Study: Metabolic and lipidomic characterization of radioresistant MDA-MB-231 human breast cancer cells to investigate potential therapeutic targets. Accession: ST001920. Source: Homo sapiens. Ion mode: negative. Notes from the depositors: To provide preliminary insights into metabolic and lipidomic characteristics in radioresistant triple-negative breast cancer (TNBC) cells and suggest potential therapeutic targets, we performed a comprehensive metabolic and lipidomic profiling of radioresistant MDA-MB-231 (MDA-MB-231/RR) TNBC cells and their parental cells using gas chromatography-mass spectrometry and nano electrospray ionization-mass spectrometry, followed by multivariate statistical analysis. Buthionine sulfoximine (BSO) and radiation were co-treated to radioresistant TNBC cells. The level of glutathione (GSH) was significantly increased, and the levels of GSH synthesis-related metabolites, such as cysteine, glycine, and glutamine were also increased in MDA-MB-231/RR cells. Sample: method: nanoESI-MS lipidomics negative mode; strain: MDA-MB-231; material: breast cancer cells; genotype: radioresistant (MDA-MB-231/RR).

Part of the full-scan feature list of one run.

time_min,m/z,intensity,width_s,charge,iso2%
1.57,564.1,1.3e4,8,-,-
1.57,564.1,1.4e4,12,-,-
1.57,785.9,1.2e4,4,-,-
1.57,611.0,7.0e3,6,-,-
1.57,563.3,1.5e4,1,-,-
1.57,587.0,9.4e3,6,1,-
1.58,785.9,1.2e4,8,-,-
1.59,788.5,1.3e4,6,-,-
1.59,787.0,8.8e3,8,-,-
1.59,561.8,8.3e3,18,-,-
1.59,610.6,7.1e3,3,-,-
1.59,565.2,1.2e4,1,-,-
1.59,564.4,1.2e4,3,-,-
1.59,747.6,9.4e3,3,-,-
1.60,785.5,9.1e3,7,-,-
1.60,760.5,7.7e3,4,-,-
1.60,561.1,7.4e3,7,-,-
1.61,562.7,1.5e4,3,-,-
1.61,747.6,8.4e3,4,-,-
1.61,536.7,1.1e4,2,-,-
1.61,612.2,7.2e3,5,-,-
1.62,787.9,9.2e3,6,-,-
1.62,566.2,8.9e3,9,1,-
1.62,885.6,1.0e4,6,-,-
1.62,586.1,8.4e3,9,-,-
1.62,584.5,1.5e4,8,1,-
1.62,760.1,8.4e3,4,-,-
1.63,610.1,8.3e3,6,-,-
1.63,596.2,7.6e3,13,-,-
1.63,537.0,1.4e4,5,-,-
1.63,609.0,7.2e3,6,-,-
1.63,565.3,1.2e4,2,-,-
1.63,610.2,7.6e3,3,-,-
1.64,564.6,1.2e4,2,-,-
1.64,616.0,7.1e3,11,-,-
1.64,565.1,1.4e4,10,-,-
1.64,536.2,7.9e3,9,-,-
1.64,536.2,7.1e3,6,-,-
1.64,594.4,1.1e4,4,-,-
1.65,563.1,1.9e4,19,-,-
1.65,583.2,7.0e3,9,-,-
1.65,788.0,1.0e4,7,-,-
1.65,585.5,1.1e4,2,-,-
1.66,585.1,1.5e4,4,-,-
1.66,565.4,1.2e4,1,-,-
1.66,788.5,1.1e4,3,-,-
1.66,582.8,8.1e3,15,-,-
1.66,558.9,7.4e3,10,-,-
1.66,586.3,9.7e3,22,-,-
1.67,536.5,8.5e3,1,-,-
1.67,539.1,7.1e3,7,-,-
1.67,885.6,9.9e3,7,-,-
1.67,560.9,7.2e3,7,-,-
1.67,563.7,1.1e4,2,-,-
1.67,786.3,1.3e4,3,-,-
1.67,747.5,8.7e3,8,1,-
1.67,788.4,1.2e4,2,-,-
1.68,760.1,8.0e3,6,-,-
1.69,585.0,1.5e4,6,-,-
1.69,587.0,8.2e3,1,1,-
1.69,562.1,7.6e3,1,-,-
1.69,565.7,7.4e3,4,-,-
1.69,535.1,9.9e3,9,-,-
1.69,565.0,1.5e4,8,-,-
1.69,537.5,1.1e4,1,-,-
1.70,561.2,7.2e3,17,-,-
1.70,563.0,1.7e4,9,-,-
1.70,609.0,7.7e3,13,-,-
1.70,537.0,1.5e4,21,-,-
1.70,594.1,1.2e4,4,-,-
1.70,534.7,7.4e3,2,-,-
1.70,586.5,9.0e3,9,-,-
1.71,578.0,8.2e3,12,-,-
1.71,585.9,7.9e3,3,-,-
1.71,788.0,1.4e4,6,1,-
1.71,566.1,9.0e3,8,-,-
1.71,535.0,8.2e3,6,-,-
1.72,582.3,7.0e3,7,-,-
1.72,562.2,1.1e4,11,-,-
1.72,583.4,7.1e3,12,-,-
1.72,788.5,1.7e4,3,-,-
1.73,885.6,1.1e4,3,-,-
1.73,594.2,1.2e4,4,-,-
1.73,585.2,1.5e4,6,-,-
1.73,788.3,1.3e4,7,1,-
1.73,807.7,7.3e3,11,-,-
1.74,616.2,8.8e3,5,-,-
1.74,786.0,1.4e4,7,-,-
1.74,885.6,1.0e4,2,-,-
1.74,563.2,1.6e4,4,-,-
1.74,610.2,8.0e3,11,-,-
1.75,564.2,1.3e4,7,-,-
1.75,760.2,9.7e3,8,-,-
1.75,586.0,9.0e3,8,-,-
1.75,578.1,7.6e3,7,-,-
1.75,584.3,9.4e3,1,-,-
1.75,566.2,9.0e3,6,-,-
1.76,537.3,1.2e4,2,-,-
1.76,759.7,7.4e3,3,-,-
1.76,563.7,1.0e4,3,-,-
1.76,562.5,1.0e4,1,-,-
1.76,616.0,8.4e3,17,-,-
1.76,789.4,7.9e3,7,-,-
1.77,594.2,1.3e4,3,-,-
1.77,760.1,9.3e3,7,-,-
1.77,747.6,7.8e3,6,-,-
1.77,785.7,1.2e4,7,-,-
1.77,585.8,7.5e3,2,-,-
1.77,585.9,1.0e4,21,-,-
1.77,596.3,7.5e3,7,-,-
1.77,885.6,1.1e4,1,1,-
1.77,786.4,1.6e4,6,-,-
1.78,594.4,1.1e4,1,-,-
1.78,565.6,7.9e3,2,-,-
1.78,535.0,9.9e3,11,-,-
1.79,748.5,7.0e3,6,-,-
1.79,584.2,1.0e4,5,-,-
1.79,595.3,7.6e3,8,-,-
1.79,558.9,7.1e3,12,-,-
1.79,564.9,1.1e4,6,-,-
1.79,885.5,1.1e4,3,-,-
1.79,564.5,9.2e3,2,-,-
1.80,787.6,8.3e3,2,-,-
1.80,587.0,1.0e4,9,-,-
1.80,807.7,8.0e3,17,-,-
1.80,563.0,1.6e4,5,-,-
1.80,559.1,8.2e3,6,-,-
1.80,789.6,8.1e3,1,-,-
1.81,886.6,7.9e3,3,-,-
1.81,594.1,1.2e4,8,-,-
1.81,563.8,1.2e4,4,-,-
1.82,748.6,7.4e3,6,-,-
1.82,566.2,8.4e3,3,-,-
1.82,610.6,7.7e3,17,-,-
1.82,786.0,1.3e4,3,1,-
1.83,564.5,1.1e4,1,-,-
1.83,747.5,8.1e3,7,-,-
1.83,584.9,1.5e4,5,-,-
1.83,566.1,9.0e3,9,-,-
1.83,596.2,7.2e3,4,-,-
1.83,786.0,1.4e4,2,-,-
1.83,885.6,1.2e4,9,-,-
1.83,595.2,7.0e3,8,-,-
1.83,563.0,1.8e4,4,-,-
1.84,586.5,8.5e3,5,-,-
1.84,564.2,1.2e4,9,-,-
1.84,565.3,1.2e4,1,-,-
1.84,616.0,8.1e3,2,-,-
1.84,609.0,7.0e3,10,-,-
1.85,747.7,7.4e3,2,-,-
1.85,558.8,7.3e3,4,-,-
1.85,565.0,1.2e4,7,-,-
1.85,760.6,7.8e3,2,-,-
1.85,886.5,7.1e3,5,-,-
1.85,561.1,7.1e3,7,-,-
1.86,578.1,7.6e3,3,-,-
1.86,785.5,1.2e4,4,-,-
1.86,885.6,1.0e4,1,-,-
1.86,608.4,7.6e3,5,-,-
1.86,562.4,1.0e4,2,-,-
1.87,785.7,1.4e4,5,-,-
1.87,760.4,1.0e4,13,-,-
1.87,536.7,1.2e4,5,1,-
1.87,565.3,1.2e4,1,-,-
1.87,587.0,9.5e3,6,1,-
1.87,586.6,9.2e3,8,-,-
1.88,585.5,7.1e3,1,-,-
1.88,610.3,7.0e3,8,-,-
1.88,789.3,7.8e3,6,-,-
1.88,786.9,1.0e4,5,1,-
1.88,564.9,1.3e4,4,-,-
1.88,788.7,1.2e4,3,-,-
1.89,566.0,8.5e3,4,-,-
1.89,585.2,1.3e4,1,1,-
1.89,535.3,7.8e3,1,-,-
1.89,584.0,7.3e3,3,-,-
1.90,787.7,7.6e3,2,-,-
1.90,616.0,7.4e3,5,-,-
1.90,563.0,1.6e4,4,-,-
1.90,594.2,1.2e4,3,1,-
1.91,786.3,1.3e4,17,-,-
1.91,747.8,7.9e3,1,-,-
1.91,616.0,7.8e3,5,-,-
1.92,585.0,1.5e4,5,-,-
1.92,596.2,7.8e3,8,-,-
1.92,578.0,7.5e3,3,-,-
1.92,608.2,7.8e3,3,-,-
1.92,534.9,7.3e3,1,-,-
1.92,565.2,1.3e4,4,-,-
1.93,584.5,1.3e4,2,-,-
1.93,566.6,7.4e3,1,-,-
1.93,818.4,7.4e3,4,-,-
1.93,616.1,8.0e3,5,-,-
1.94,788.0,1.1e4,2,-,-
1.94,535.2,8.9e3,9,-,-
1.95,608.2,7.6e3,2,-,-
1.95,582.9,7.3e3,3,-,-
1.96,747.6,9.6e3,7,-,-
1.96,594.2,1.3e4,2,-,-
1.98,616.3,7.0e3,1,-,-
